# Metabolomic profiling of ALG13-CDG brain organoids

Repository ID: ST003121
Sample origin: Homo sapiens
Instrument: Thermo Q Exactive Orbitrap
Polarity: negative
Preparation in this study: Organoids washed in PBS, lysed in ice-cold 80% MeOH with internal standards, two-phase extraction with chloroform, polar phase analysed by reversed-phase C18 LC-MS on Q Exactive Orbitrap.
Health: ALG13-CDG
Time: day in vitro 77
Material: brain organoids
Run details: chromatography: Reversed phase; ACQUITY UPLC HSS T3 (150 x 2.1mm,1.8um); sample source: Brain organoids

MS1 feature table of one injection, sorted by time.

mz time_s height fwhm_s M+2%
225.150 1507 1.2e6 13 -
667.190 1507 6.4e5 10 -
116.929 1508 9.9e6 2 -
254.176 1508 6.2e6 18 -
214.181 1508 1.7e6 347 -
367.296 1508 1.2e6 16 -
187.134 1509 7.5e5 15 -
209.118 1511 7.0e5 17 -
183.139 1512 1.3e6 16 -
295.202 1512 1.3e7 13 -
239.177 1512 1.3e6 14 -
210.145 1512 7.4e5 18 -
303.229 1513 2.5e6 14 17
269.139 1513 2.5e6 10 -
522.356 1513 1.9e6 13 -
210.146 1513 6.3e5 10 -
255.171 1513 5.9e5 16 -
284.150 1515 1.8e6 9 -
130.944 1516 1.7e7 5 -
208.101 1516 7.4e5 10 -
298.275 1516 5.8e5 13 -
239.129 1516 3.6e6 9 -
195.139 1516 1.4e6 9 -
153.092 1517 1.3e6 29 -
201.150 1517 9.5e5 9 -
284.186 1517 2.5e6 18 -
143.108 1518 1.5e7 13 -
340.212 1518 7.4e6 16 -
209.106 1518 1.2e6 12 -
151.077 1520 5.8e5 13 -
303.192 1521 1.4e6 20 -
241.192 1521 1.1e6 14 -
296.186 1521 1.2e7 17 -
288.181 1521 6.0e6 61 -
98.061 1521 4.4e6 40 -
297.218 1521 1.6e6 34 -
301.213 1521 1.5e6 15 -
243.171 1521 1.4e6 20 -
328.249 1521 6.6e5 10 -
207.150 1522 1.6e6 16 -
425.338 1523 1.4e7 13 3
411.323 1523 1.0e6 17 -
293.187 1523 5.7e5 22 -
226.181 1523 1.9e6 16 -
142.020 1524 1.1e6 232 -
312.127 1524 1.7e6 10 -
154.124 1525 9.8e5 11 -
521.360 1525 7.4e5 11 -
536.371 1525 6.8e5 11 -
184.171 1525 2.1e6 11 -
469.329 1525 8.1e5 11 -
503.311 1525 7.9e5 6 -
489.295 1525 5.8e5 11 -
322.163 1526 3.5e6 12 -
481.329 1526 3.3e6 9 -
467.313 1526 2.5e6 12 -
399.286 1526 8.0e5 16 -
537.355 1526 6.9e5 10 -
451.318 1526 5.7e5 11 -
253.144 1527 3.7e6 11 -
413.302 1527 1.6e6 14 -
209.155 1527 9.4e5 10 -
484.340 1527 8.1e5 15 -
236.202 1527 6.4e5 12 -
257.187 1528 3.3e6 16 -
498.355 1528 1.6e6 9 -
317.208 1528 1.8e6 17 -
85.030 1528 8.2e5 30 -
266.176 1529 7.6e6 86 -
268.192 1529 4.3e6 17 -
385.307 1529 1.2e6 20 -
171.150 1530 1.5e6 13 -
233.118 1530 5.7e5 14 -
350.233 1532 1.1e6 12 -
240.154 1532 7.4e5 9 -
523.376 1532 3.0e6 7 -
524.408 1532 1.0e6 8 -
525.392 1533 1.2e6 7 -
325.213 1533 1.1e6 32 -
344.243 1534 8.3e6 18 -
284.223 1534 6.0e6 16 -
142.124 1534 4.8e6 20 -
139.077 1534 1.5e6 17 -
280.155 1534 7.1e5 44 -
509.360 1534 2.3e6 17 -
284.132 1534 9.1e5 14 -
343.259 1535 1.4e7 16 -
283.239 1535 3.1e6 16 -
198.150 1535 2.3e6 20 -
337.285 1535 1.1e6 23 -
339.228 1536 1.9e6 14 -
318.184 1536 9.9e5 18 -
510.392 1536 9.1e5 14 -
511.376 1537 1.1e6 16 -
319.215 1537 1.0e6 16 -
342.300 1538 1.4e7 14 2
219.143 1538 6.8e5 243 -
222.114 1539 6.7e5 21 -
309.170 1539 1.1e6 10 -
236.129 1539 7.4e5 15 -
